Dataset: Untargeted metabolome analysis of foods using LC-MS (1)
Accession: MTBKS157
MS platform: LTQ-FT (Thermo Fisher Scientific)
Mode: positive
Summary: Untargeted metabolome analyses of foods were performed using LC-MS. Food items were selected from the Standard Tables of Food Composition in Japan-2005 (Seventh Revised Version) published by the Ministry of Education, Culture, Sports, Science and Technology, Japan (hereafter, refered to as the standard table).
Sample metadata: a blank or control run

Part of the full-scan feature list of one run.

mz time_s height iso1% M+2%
552.383 5842 3.8e3 - -
424.914 5842 3.6e3 - -
394.564 5842 3.1e3 - -
364.269 5844 3.6e3 25 -
454.247 5844 3.4e3 - -
373.240 5844 2.7e3 - -
613.773 5848 5.3e3 - -
552.395 5848 3.5e3 - -
803.474 5850 5.8e3 37 11
613.793 5852 5.1e3 - -
834.516 5854 3.6e3 62 -
820.467 5854 2.8e3 - -
776.574 5854 2.6e3 - -
424.934 5854 2.6e3 - -
690.505 5856 5.4e3 - -
552.412 5856 3.3e3 - -
394.582 5856 2.8e3 - -
512.273 5858 3.9e3 - -
552.401 5858 3.7e3 - -
790.489 5860 3.5e3 - -
690.495 5862 5.7e3 - -
283.263 5862 5.2e3 - -
994.475 5864 4.6e3 62 23
328.275 5866 5.2e3 - -
613.748 5866 4.8e3 - -
552.375 5866 3.1e3 - -
759.447 5867 4.6e3 - -
394.574 5867 3.5e3 - -
471.246 5867 2.6e3 - -
732.547 5867 2.6e3 58 -
690.481 5869 5.7e3 - -
613.763 5869 5.5e3 - -
552.386 5869 3.7e3 - -
394.567 5869 3.6e3 - -
424.917 5869 3.5e3 - -
460.328 5869 2.6e3 - -
502.171 5869 2.4e3 - -
424.925 5871 3.1e3 - -
343.266 5874 3.1e3 29 -
613.785 5875 3.2e3 - -
